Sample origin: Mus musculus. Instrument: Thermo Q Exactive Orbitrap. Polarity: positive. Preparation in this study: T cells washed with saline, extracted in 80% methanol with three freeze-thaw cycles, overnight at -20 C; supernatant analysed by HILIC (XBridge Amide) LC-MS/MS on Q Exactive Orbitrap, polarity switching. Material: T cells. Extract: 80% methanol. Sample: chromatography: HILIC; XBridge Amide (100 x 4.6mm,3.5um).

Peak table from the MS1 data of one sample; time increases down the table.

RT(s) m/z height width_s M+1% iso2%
454 216.1955 3.3e4 12 - -
454 172.1693 2.4e4 9 - -
454 269.1069 2.3e4 24 - -
454 133.1103 2.1e4 9 - -
456 139.0500 5.4e5 14 - -
456 148.0966 4.0e5 20 - -
456 85.0840 2.2e4 14 - -
458 132.1189 8.0e4 19 - -
458 176.0656 3.5e4 29 - -
458 435.3683 2.5e4 25 - -
459 434.3117 2.8e5 10 - -
459 326.2795 2.5e5 9 14 -
459 176.1391 2.4e5 29 - -
459 94.9296 1.4e5 25 - -
459 192.0394 8.4e4 34 - -
459 180.1016 5.1e4 25 - -
459 289.1864 4.5e4 41 - -
459 219.0972 3.9e4 7 - -
459 180.9871 3.7e4 31 - -
459 313.2478 2.1e4 15 - -
459 191.0811 2.1e4 14 - -
461 138.9382 1.7e5 39 - -
461 160.9012 1.3e5 24 - -
461 173.1646 1.3e5 14 - -
461 208.0133 5.9e4 22 - -
461 176.8751 5.9e4 25 - -
461 227.0693 2.5e4 22 - -
461 198.1236 2.1e4 17 - -
463 225.1958 2.7e5 15 11 -
463 146.1603 4.7e4 32 - -
464 631.5360 4.5e4 8 - -
464 146.1729 3.5e4 15 - -
464 245.2332 3.5e4 29 - -
464 223.1802 3.3e4 14 - -
466 189.9874 3.8e5 8 - -
466 205.9613 3.5e5 8 - -
466 88.0756 3.3e5 70 - -
466 271.2011 5.7e4 27 - -
466 207.9980 4.9e4 7 - -
466 208.1806 3.7e4 15 - -
466 130.1422 2.9e4 29 - -
468 319.0295 2.2e5 7 - -
468 356.9854 1.5e5 7 - -
468 335.0034 1.3e5 9 - -
468 174.0136 1.0e5 7 - -
468 372.9593 7.6e4 7 - -
468 341.0113 7.5e4 7 - -
468 159.1682 7.1e4 24 - -
468 172.0966 6.7e4 43 - -
468 199.1438 6.0e4 274 - -
468 148.0603 5.7e4 14 - -
468 305.1852 4.3e4 15 - -
468 205.1181 3.6e4 85 - -
468 135.1012 2.7e4 92 - -
468 299.2322 2.6e4 14 - -
468 137.0648 2.5e4 17 - -
470 132.0969 3.8e5 48 - -
470 316.2720 2.1e5 15 38 -
470 373.3060 1.2e5 9 39 -
470 273.2170 1.1e5 17 - -
470 132.0851 8.7e4 54 - -
470 132.1114 6.9e4 61 - -
470 386.2462 6.2e4 10 - -
470 431.3869 4.6e4 42 - -
470 260.2217 4.3e4 10 - -
470 243.2062 3.8e4 7 - -
470 83.0582 3.3e4 22 - -
470 328.2222 2.6e4 12 - -
470 142.1224 2.3e4 19 - -
470 216.1421 2.2e4 10 - -
471 228.1704 1.6e5 10 - -
471 517.4693 1.5e5 12 27 -
471 132.1131 7.1e4 27 - -
471 202.1435 4.2e4 24 - -
471 186.1122 3.7e4 161 - -
471 201.1595 2.7e4 24 - -
473 309.2642 3.0e5 7 32 -
473 177.1020 1.9e5 8 - -
473 236.1488 1.7e5 17 - -
473 160.0755 1.3e5 12 - -
473 215.1751 1.3e5 8 - -
473 359.2902 1.1e5 20 28 -
473 285.2166 9.9e4 10 - -
473 311.2323 9.2e4 17 - -
473 315.7801 8.9e4 10 - -
473 302.2564 8.1e4 9 - -
473 301.2118 7.1e4 15 - -
473 617.5201 6.3e4 7 - -
473 345.2743 4.5e4 7 - -
473 144.0805 4.2e4 73 - -
473 283.2012 4.0e4 10 - -
473 292.2376 3.4e4 12 - -
473 265.9172 3.0e4 14 - -
473 230.1858 3.0e4 15 - -
473 132.1425 3.0e4 85 - -
475 229.1907 2.3e5 8 - -
475 284.2327 1.6e5 8 - -
475 366.2980 1.6e5 17 47 -
475 133.1073 1.1e5 93 - -
475 361.3570 8.4e4 10 - -
